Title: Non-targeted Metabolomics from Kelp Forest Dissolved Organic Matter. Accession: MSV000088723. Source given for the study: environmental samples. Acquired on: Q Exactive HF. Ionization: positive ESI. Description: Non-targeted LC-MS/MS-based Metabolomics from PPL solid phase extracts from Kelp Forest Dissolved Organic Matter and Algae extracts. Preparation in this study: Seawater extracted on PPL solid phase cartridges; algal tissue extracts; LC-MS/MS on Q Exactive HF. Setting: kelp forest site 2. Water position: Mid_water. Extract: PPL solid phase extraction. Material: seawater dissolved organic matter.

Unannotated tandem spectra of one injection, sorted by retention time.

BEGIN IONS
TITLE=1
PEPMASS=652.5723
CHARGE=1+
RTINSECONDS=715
57.0707 118
74.0970 999
92.9067 31
217.0835 250
240.7413 34
303.3260 71
END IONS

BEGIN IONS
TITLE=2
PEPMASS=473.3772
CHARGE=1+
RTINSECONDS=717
57.0706 89
74.0971 999
227.0460 28
303.3429 47
END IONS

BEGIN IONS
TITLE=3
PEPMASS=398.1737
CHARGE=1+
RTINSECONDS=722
55.0071 54
74.0969 166
266.2518 53
303.3082 111
303.3459 124
357.1471 999
END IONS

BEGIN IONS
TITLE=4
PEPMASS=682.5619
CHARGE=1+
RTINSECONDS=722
57.0708 56
58.0658 97
71.0862 68
74.0968 181
100.1122 140
144.1021 114
203.9405 48
391.4393 59
474.3766 114
682.5615 999
END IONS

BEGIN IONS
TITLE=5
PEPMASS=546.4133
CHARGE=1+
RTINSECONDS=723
58.9858 46
64.0472 50
74.0970 91
216.8867 349
295.2021 49
303.3262 113
356.3063 55
371.1624 230
541.2456 55
546.4124 999
END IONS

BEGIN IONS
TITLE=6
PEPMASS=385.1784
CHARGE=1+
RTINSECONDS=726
74.0970 240
385.1793 999
END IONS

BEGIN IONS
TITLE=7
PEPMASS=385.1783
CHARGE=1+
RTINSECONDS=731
74.0969 67
184.1154 34
216.8444 62
216.8671 319
303.3249 88
385.1806 999
END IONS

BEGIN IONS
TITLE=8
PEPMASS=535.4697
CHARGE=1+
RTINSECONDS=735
74.0970 139
217.2425 282
303.3425 50
431.7220 47
535.4720 999
END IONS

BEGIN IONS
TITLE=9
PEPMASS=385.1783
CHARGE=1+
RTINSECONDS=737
74.0972 73
109.8657 43
147.8754 38
262.8233 47
303.3156 74
385.1808 999
END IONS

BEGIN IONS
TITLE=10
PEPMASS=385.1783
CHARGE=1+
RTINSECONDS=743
50.3981 48
70.6842 43
74.0970 76
201.5895 53
206.7158 48
215.3312 45
220.4458 143
254.5456 48
255.6119 42
385.1797 999
END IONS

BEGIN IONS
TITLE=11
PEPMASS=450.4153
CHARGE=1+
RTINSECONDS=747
74.0970 999
217.0822 378
234.0305 57
303.3094 59
303.3428 62
321.9698 55
370.3018 208
END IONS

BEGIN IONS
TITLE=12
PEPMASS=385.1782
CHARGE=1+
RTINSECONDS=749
67.9533 56
74.0971 68
126.1133 54
303.3303 69
385.1800 999
END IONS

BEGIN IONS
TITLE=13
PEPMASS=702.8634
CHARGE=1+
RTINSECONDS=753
74.0968 82
90.9771 642
129.9879 47
158.9641 680
226.9515 999
250.7411 44
303.3268 69
396.2783 44
573.9958 50
626.1125 48
END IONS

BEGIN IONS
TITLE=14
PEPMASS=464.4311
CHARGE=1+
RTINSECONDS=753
57.0706 81
62.9821 39
74.0970 999
139.9537 36
270.2599 32
303.3415 47
307.0593 28
357.1476 164
END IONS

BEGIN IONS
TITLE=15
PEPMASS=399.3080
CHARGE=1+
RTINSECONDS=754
58.9126 45
74.0969 93
173.9300 41
358.1498 115
399.3092 999
END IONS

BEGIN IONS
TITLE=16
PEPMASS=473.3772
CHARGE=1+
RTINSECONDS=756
57.0706 63
74.0970 999
132.1174 39
192.1579 34
END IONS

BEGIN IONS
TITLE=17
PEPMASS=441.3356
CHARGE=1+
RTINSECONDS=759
57.0706 62
62.9823 49
74.0970 999
90.9772 49
129.9877 246
156.1395 21
217.0948 126
236.9856 22
303.3105 21
373.1620 99
END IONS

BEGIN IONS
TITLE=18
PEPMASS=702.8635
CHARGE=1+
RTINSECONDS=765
74.0969 71
90.9771 698
158.9643 605
217.8656 99
217.8900 141
226.9517 999
303.3404 93
362.9237 56
371.1632 115
397.9175 57
END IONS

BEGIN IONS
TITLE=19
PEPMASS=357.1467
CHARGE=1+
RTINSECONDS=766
56.0248 52
82.0014 47
122.1257 55
199.9963 45
216.7935 371
303.3393 86
357.1466 999
END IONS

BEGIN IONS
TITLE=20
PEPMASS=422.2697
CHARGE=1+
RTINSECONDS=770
57.0706 79
70.9070 58
74.0971 999
213.2556 57
217.1418 376
223.9541 70
303.3348 122
349.1797 178
378.4265 66
END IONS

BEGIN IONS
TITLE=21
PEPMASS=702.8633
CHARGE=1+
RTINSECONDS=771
90.9771 682
158.9641 518
226.9515 999
303.3276 98
316.0013 41
362.9235 88
365.2348 42
371.1648 42
596.4248 43
652.4724 44
END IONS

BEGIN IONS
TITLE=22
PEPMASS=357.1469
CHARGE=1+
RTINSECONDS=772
237.9235 59
303.3338 138
357.1466 999
END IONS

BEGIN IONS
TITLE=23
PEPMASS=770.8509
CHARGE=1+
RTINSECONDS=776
74.0970 63
90.9771 629
158.9640 622
217.0482 220
226.9514 999
279.0321 53
303.3412 62
362.9240 121
371.1628 382
394.3328 52
END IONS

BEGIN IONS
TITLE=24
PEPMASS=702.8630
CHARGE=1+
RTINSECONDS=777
89.0602 44
90.9771 796
158.9641 678
217.1456 112
217.1727 108
226.9515 999
257.9832 34
303.3414 75
362.9253 52
371.1573 35
END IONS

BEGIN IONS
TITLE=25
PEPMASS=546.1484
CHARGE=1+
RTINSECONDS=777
62.9823 48
74.0970 31
129.9874 51
371.1626 999
412.1875 33
526.3388 30
END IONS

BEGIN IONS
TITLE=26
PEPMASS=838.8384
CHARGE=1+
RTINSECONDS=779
74.0970 71
90.9770 532
158.9641 491
226.9515 999
294.9350 82
362.9261 219
448.8332 53
542.8137 51
END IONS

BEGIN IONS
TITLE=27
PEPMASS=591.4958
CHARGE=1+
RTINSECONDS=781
142.9384 52
153.0841 60
223.1736 58
237.8254 60
303.3373 79
342.2831 59
427.4898 66
471.3296 214
475.4123 174
591.4987 999
END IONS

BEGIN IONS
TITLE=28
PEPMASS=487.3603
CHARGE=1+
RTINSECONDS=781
74.0968 151
303.3263 129
319.3508 40
455.3489 81
487.3629 999
END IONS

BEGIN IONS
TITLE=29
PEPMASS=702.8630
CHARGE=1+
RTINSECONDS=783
74.0971 36
90.9771 799
158.9641 674
226.9513 999
303.3149 54
303.3495 35
304.1963 31
360.2294 34
362.9248 52
635.3033 39
END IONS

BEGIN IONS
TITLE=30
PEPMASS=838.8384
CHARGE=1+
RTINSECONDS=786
74.0970 89
90.9771 529
158.9642 533
226.9515 999
235.1178 48
305.1569 50
327.3568 55
362.9255 154
371.1613 60
475.9638 47
END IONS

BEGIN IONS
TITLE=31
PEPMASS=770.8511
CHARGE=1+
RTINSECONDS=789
74.0970 58
90.9772 553
158.9643 556
226.9514 999
294.9381 63
300.3334 31
303.3268 66
362.9265 102
371.1630 129
656.3879 28
END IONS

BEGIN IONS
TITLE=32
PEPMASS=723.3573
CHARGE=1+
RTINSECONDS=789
216.8334 140
216.8598 151
227.2610 41
238.0131 34
303.3147 77
303.3506 48
603.4091 247
723.3590 999
END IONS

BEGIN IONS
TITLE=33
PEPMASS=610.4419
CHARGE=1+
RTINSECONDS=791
62.9825 45
100.0346 35
120.0038 66
282.2776 56
299.3020 34
303.3351 71
370.2326 999
610.4415 879
END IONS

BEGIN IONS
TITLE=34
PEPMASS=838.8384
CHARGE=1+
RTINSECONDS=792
74.0971 43
90.9773 465
158.9641 434
226.9515 999
362.9249 147
430.9169 48
689.6417 41
END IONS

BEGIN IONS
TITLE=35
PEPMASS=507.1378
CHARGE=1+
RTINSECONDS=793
62.9825 139
74.0971 213
85.9985 53
90.9772 201
129.9876 999
197.9754 144
236.9861 104
265.9634 94
304.9739 52
373.1624 348
END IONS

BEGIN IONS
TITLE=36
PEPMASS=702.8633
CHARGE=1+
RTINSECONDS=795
90.9771 783
158.9641 599
217.2126 53
217.2383 110
226.9516 999
294.9411 35
299.9283 25
303.3383 32
322.3974 28
362.9318 27
END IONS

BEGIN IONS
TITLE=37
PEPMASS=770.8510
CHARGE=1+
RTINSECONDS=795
74.0971 32
90.9771 599
129.9869 35
158.9642 521
219.1434 67
226.9261 50
226.9516 999
294.9382 42
362.9242 62
371.1637 131
END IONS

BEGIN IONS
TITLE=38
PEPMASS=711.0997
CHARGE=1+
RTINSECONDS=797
90.9774 75
217.1494 54
217.1747 139
303.3264 61
371.1627 999
371.2164 45
412.1883 63
439.1505 285
549.3767 32
575.2344 37
END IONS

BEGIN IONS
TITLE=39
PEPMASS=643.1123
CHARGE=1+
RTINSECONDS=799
51.9985 26
90.9771 133
158.9637 30
226.9494 33
371.1625 999
412.1873 31
439.1525 131
488.1486 29
520.6996 35
575.2319 64
END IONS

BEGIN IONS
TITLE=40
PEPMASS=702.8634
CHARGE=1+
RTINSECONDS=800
90.9771 630
158.9641 534
216.9524 78
216.9792 63
226.9514 999
294.9389 31
303.3226 42
362.9248 60
599.6536 23
696.6724 22
END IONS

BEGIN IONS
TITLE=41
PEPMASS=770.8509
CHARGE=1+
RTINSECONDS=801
74.0968 49
90.9771 642
158.9642 610
226.9515 999
226.9762 59
294.9373 53
302.1320 33
303.3206 75
362.9265 95
371.1624 111
END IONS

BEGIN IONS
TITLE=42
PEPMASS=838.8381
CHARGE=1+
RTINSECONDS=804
61.0886 34
90.9771 507
158.9640 514
226.9514 999
251.1993 33
294.9390 43
362.9254 183
413.2381 43
430.9133 72
END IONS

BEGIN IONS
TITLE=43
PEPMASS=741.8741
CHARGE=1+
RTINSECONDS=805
62.9821 72
90.9771 610
129.9876 999
158.9641 444
197.9745 210
216.8168 461
226.9513 648
265.9626 739
303.3367 149
472.1773 72
END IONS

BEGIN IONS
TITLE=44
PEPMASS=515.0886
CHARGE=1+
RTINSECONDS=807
90.9771 111
142.9385 247
158.9648 24
303.3337 35
311.1263 999
352.1540 32
379.1131 71
487.2481 53
END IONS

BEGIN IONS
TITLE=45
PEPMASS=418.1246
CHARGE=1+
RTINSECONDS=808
62.9824 154
85.9984 29
129.9877 236
142.9385 491
217.0182 94
217.0447 93
303.3349 60
311.0853 50
311.1261 999
352.1512 41
END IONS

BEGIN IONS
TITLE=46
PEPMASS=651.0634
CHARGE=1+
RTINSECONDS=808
74.0971 58
90.9772 198
142.9386 192
158.9644 86
216.9253 114
226.9523 36
311.1263 999
352.1539 33
379.1140 243
447.1005 55
END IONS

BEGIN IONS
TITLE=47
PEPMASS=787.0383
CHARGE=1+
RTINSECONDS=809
90.9773 221
142.9382 143
158.9635 56
226.9510 108
303.3315 90
311.1263 999
352.1548 40
379.1130 368
447.0999 221
735.6857 40
END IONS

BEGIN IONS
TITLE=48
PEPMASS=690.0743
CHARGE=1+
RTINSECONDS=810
62.9822 56
90.9770 65
129.9876 226
140.9160 35
142.9389 136
311.0858 61
311.1263 999
379.1133 167
418.1270 92
486.1128 60
END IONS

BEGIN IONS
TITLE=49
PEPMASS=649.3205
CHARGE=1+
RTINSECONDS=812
52.9443 17
104.0804 19
142.9391 23
155.0548 20
239.0888 32
529.3701 244
649.3223 999
END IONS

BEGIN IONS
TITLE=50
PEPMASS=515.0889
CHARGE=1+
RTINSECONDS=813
90.9773 107
142.9385 234
311.1261 999
352.1531 53
379.1150 64
487.2480 66
END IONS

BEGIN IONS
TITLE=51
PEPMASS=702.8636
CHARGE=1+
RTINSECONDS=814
74.0966 39
89.0601 37
90.9771 718
129.9876 28
158.9641 597
219.8462 61
226.9515 999
269.2320 27
362.9259 32
396.1330 24
END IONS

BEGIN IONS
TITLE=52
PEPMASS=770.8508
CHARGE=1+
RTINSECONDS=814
74.0968 41
90.9771 725
158.9641 594
198.8139 30
226.9516 999
327.0283 31
350.6524 37
362.9245 92
598.4280 27
765.3933 33
END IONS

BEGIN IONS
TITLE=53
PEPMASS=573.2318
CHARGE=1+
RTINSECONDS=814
62.9825 24
198.9645 37
216.8194 181
270.9855 120
303.3108 33
573.2314 999
END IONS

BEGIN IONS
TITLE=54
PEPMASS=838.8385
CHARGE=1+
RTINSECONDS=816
74.0973 40
90.9771 529
132.8531 37
158.9640 560
219.1436 97
219.1656 45
226.9515 999
294.9398 52
362.9265 161
430.9128 75
END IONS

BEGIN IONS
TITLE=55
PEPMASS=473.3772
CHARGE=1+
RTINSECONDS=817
67.0786 84
74.0971 999
142.9385 163
217.9172 375
264.2476 92
303.3283 153
375.7686 91
END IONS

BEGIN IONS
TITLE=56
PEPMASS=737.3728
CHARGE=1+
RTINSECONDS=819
70.0150 20
74.0969 106
81.9278 58
124.9555 22
190.2201 30
303.3366 27
387.0841 24
535.5998 29
617.4247 259
737.3729 999
END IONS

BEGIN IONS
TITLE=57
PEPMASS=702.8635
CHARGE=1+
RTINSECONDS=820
90.9771 721
158.9642 616
226.9516 999
362.9253 62
408.9613 22
END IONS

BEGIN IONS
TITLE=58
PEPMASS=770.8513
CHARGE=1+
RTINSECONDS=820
74.0969 38
90.9772 713
158.9642 651
218.1620 140
226.9261 48
226.9516 999
362.9262 96
371.1662 28
463.3903 32
761.1172 29
END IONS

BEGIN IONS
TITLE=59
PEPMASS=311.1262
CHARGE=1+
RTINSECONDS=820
142.9387 999
217.0270 278
303.3352 65
311.1267 500
END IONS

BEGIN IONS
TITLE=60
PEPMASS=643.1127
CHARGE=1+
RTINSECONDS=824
74.0970 130
90.9773 132
158.9626 43
202.0685 38
371.1627 999
411.2733 37
439.0816 42
439.1474 169
444.1746 36
575.2294 95
END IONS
